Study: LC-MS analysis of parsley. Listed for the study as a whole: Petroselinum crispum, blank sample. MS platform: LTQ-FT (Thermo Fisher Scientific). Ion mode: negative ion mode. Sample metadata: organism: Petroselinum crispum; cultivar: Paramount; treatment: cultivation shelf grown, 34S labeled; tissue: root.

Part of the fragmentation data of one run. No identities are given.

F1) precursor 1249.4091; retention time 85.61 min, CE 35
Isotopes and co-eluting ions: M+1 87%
strong (>30%): 937.227 973.419 1111.296 1129.269
medium (5-30%): 503.189 625.050 787.068 787.761 815.208 816.176 817.831 938.183 965.129 1057.310 1112.330 1130.203
weak (<5%): 462.366 596.564 625.896 788.391 991.485 1094.640 1232.249

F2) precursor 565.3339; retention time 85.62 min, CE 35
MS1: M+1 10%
strong (>30%): 505.380
medium (5-30%): 504.445

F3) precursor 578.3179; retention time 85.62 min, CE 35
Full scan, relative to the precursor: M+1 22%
strong (>30%): 353.128 380.229 385.348 394.690 491.532 518.390 523.269 532.023 533.135 534.687 535.627 537.192 542.158 549.562 559.682 561.384
medium (5-30%): 236.183 255.221 340.308 369.384 449.503 478.234 510.365 533.816 546.157 564.061

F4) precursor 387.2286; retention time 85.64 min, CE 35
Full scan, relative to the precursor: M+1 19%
strong (>30%): 341.245
medium (5-30%): 343.392 369.374 370.779 371.392

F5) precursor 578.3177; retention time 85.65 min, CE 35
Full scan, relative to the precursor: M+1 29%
strong (>30%): 313.238 415.289 474.378 485.194 494.159 496.203 513.792 517.535 532.430 534.382 535.644 555.106 559.895
medium (5-30%): 254.184 316.176 324.907 343.184 448.295 450.320 458.405 460.918 464.205 475.222 490.443 493.023 503.362 509.801 520.662 537.112 560.912 563.292

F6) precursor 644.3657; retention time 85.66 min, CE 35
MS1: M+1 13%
strong (>30%): 575.995 608.233 612.341 626.521 630.531
medium (5-30%): 226.157 271.315 278.866 314.069 330.182 341.761 379.005 390.482 404.438 446.298 478.865 495.112 508.136 538.515 548.361 561.354 569.797 573.638 580.911 584.660 598.300 600.314 601.225 616.935 625.726 627.393
weak (<5%): 333.208

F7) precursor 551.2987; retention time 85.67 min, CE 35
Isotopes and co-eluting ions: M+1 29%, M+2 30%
strong (>30%): 492.484 507.306 508.286 534.516
medium (5-30%): 268.190 328.727 353.439 369.009 441.835 452.508 456.211 467.177 490.310 506.362 531.653 535.549 537.165
weak (<5%): 448.320

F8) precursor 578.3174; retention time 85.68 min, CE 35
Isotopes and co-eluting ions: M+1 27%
strong (>30%): 287.338 325.219 328.129 420.395 510.083 526.949 532.365 542.524 550.232 559.988
medium (5-30%): 189.204 251.313 367.302 375.411 382.278 431.439 447.305 448.312 460.673 479.249 490.785 493.237 508.234 516.466 523.563 533.179 534.166 560.837 561.594

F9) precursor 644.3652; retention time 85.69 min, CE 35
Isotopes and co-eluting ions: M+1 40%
strong (>30%): 487.807 608.554
medium (5-30%): 242.006 257.722 386.240 419.325 420.182 470.451 522.457 540.328 564.225 597.793 606.284 626.140 627.329 627.974 629.489 635.503
weak (<5%): 547.520 558.355 615.106

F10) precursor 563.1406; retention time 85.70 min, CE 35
strong (>30%): 280.260 516.122
medium (5-30%): 269.101 279.290

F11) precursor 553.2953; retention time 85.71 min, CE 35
strong (>30%): 279.009 490.837 509.307 517.042 535.558 543.803
medium (5-30%): 221.878 250.193 349.314 399.036 425.287 467.268 479.831 480.461 493.451 500.057 508.663 515.028 524.884 525.953 550.213
weak (<5%): 369.096

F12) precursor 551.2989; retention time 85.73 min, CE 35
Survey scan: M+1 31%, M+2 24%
strong (>30%): 506.485 507.294 508.664 516.422 534.064
medium (5-30%): 221.891 229.251 365.356 398.415 407.933 456.280 479.388 490.251 492.470 493.700 509.315 514.344 519.501 520.336 524.717 535.186 535.954 546.490
weak (<5%): 364.227

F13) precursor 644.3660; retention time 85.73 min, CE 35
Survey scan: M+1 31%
strong (>30%): 212.079 310.764 313.994 452.287 458.536 554.101 562.385 570.141 598.144 600.441 606.400 608.119 614.227 635.361
medium (5-30%): 198.085 203.864 235.094 236.146 254.038 279.144 293.137 375.153 421.291 431.105 461.413 532.417 533.891 540.483 544.431 560.040 569.449 573.192 573.978 599.739 621.986 627.329

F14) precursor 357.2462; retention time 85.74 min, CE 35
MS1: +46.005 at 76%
strong (>30%): 339.348
medium (5-30%): 323.328 341.195
weak (<5%): 229.197 285.278

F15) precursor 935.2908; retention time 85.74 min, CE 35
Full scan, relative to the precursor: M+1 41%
strong (>30%): 797.180 917.323
medium (5-30%): 313.256 468.996 551.213 606.854 621.258 679.299 712.257 743.389 763.125 771.568 781.629 787.404 798.202 813.055 847.235 849.467 855.453 874.874 890.602 899.334 914.967
weak (<5%): 605.440 623.560 731.848 815.304

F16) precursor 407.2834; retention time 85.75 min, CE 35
strong (>30%): 389.363
weak (<5%): 343.404

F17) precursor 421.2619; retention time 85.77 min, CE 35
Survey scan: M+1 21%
strong (>30%): 339.260 357.362 375.254
medium (5-30%): 325.260 336.011 341.280 349.203 376.731 389.167 403.149 404.195
weak (<5%): 283.291 323.321

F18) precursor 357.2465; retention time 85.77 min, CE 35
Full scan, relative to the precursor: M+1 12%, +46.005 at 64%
strong (>30%): 339.362
medium (5-30%): 323.275 341.364
weak (<5%): 285.256 313.289 315.324

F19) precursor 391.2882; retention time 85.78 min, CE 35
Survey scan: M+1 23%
strong (>30%): 373.394
medium (5-30%): 243.298 337.191 344.832 347.200 371.372 375.218

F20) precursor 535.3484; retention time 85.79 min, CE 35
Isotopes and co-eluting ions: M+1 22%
strong (>30%): 481.091 489.193 491.370 498.098 499.426 517.377
medium (5-30%): 189.089 244.944 246.035 259.902 273.021 283.082 299.270 342.227 371.119 389.243 415.659 448.128 450.889 453.695 458.469 471.203 473.720 484.310 492.465 495.929 497.205 503.176 505.128 519.711 531.337
weak (<5%): 267.223 303.091 341.307 382.142 455.478

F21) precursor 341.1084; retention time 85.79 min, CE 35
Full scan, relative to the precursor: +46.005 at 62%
strong (>30%): 178.932 322.385 323.264 325.342
medium (5-30%): 113.049 119.086 142.966 160.898 189.130 257.154 279.312 285.301 295.108 297.311 298.276 324.240
weak (<5%): 281.290 321.260

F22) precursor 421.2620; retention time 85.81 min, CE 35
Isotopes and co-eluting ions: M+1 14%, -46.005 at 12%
strong (>30%): 325.355 339.339 357.265 375.224 403.323
medium (5-30%): 317.252 321.373 354.111 377.430 404.863
weak (<5%): 170.965 333.267 347.247

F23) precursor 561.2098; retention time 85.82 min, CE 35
strong (>30%): 279.265 515.202
medium (5-30%): 253.143

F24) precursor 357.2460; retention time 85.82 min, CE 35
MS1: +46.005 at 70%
strong (>30%): 339.266
medium (5-30%): 271.227 285.286 313.278 323.296 341.339

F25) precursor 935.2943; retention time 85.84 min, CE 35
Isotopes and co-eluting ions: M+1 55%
strong (>30%): 778.622 797.363
medium (5-30%): 312.985 413.370 494.331 526.114 527.360 559.495 608.436 621.235 666.371 679.680 699.232 736.699 743.457 749.863 771.518 783.410 806.697 844.904 854.487 866.592 875.509 891.236 899.243 903.138 904.091 906.825 914.744 916.584 917.657
weak (<5%): 381.289 476.135 579.014 604.325 848.675

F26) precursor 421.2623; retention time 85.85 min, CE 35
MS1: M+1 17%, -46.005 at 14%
strong (>30%): 325.296 339.367 357.366 375.107
medium (5-30%): 321.369 341.320 363.360 377.182 391.002 403.293 405.101
weak (<5%): 295.261 347.029 362.188

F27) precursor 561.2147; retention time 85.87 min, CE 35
strong (>30%): 279.344 515.096
medium (5-30%): 253.146

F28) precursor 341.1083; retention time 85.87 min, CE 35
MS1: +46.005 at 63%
strong (>30%): 179.014 297.156 322.400 323.325
medium (5-30%): 112.964 118.985 142.966 160.985 209.155 294.985 313.283 321.177 324.350 325.364
weak (<5%): 272.778 282.339

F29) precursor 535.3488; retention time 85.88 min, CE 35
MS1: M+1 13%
strong (>30%): 299.783 489.201 491.499 499.382 517.311
medium (5-30%): 228.068 272.901 309.218 329.333 354.351 355.423 376.678 394.946 397.438 425.342 427.486 433.747 445.180 447.519 448.334 492.520 493.600 494.581 497.305 498.378 507.653 521.386
weak (<5%): 366.319 512.682 518.354

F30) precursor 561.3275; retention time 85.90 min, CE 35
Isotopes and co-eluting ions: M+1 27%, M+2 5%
strong (>30%): 279.339 515.265
medium (5-30%): 253.065 514.627

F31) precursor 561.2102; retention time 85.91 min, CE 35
strong (>30%): 279.281 515.164
medium (5-30%): 253.188
weak (<5%): 517.272

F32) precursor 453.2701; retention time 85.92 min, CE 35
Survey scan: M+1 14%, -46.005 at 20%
strong (>30%): 407.365
medium (5-30%): 174.952 435.074

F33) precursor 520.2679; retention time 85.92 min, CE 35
strong (>30%): 433.268
medium (5-30%): 402.281 474.307 484.170 501.436 502.436 503.534
weak (<5%): 421.372 505.758

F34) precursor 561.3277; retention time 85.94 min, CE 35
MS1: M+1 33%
strong (>30%): 279.293 515.165
medium (5-30%): 253.189
weak (<5%): 534.613

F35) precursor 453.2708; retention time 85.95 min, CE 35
strong (>30%): 407.426
medium (5-30%): 175.045 255.311 435.144

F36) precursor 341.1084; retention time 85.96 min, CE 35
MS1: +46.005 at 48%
strong (>30%): 178.976 297.363 323.312
medium (5-30%): 112.920 142.911 272.989 285.161 313.244 322.210 324.292 325.373
weak (<5%): 188.974 279.058 296.158

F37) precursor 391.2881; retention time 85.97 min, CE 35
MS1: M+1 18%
strong (>30%): 345.170 373.224
medium (5-30%): 299.279 347.123 374.408 375.268
weak (<5%): 337.260

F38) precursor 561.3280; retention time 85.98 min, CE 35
strong (>30%): 279.344 515.255
medium (5-30%): 253.242 517.257 543.254
weak (<5%): 545.160

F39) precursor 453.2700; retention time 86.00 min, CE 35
strong (>30%): 175.008 407.445
medium (5-30%): 406.835 435.103

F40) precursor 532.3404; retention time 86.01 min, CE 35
strong (>30%): 279.332
medium (5-30%): 496.242 514.399 515.348
weak (<5%): 270.254
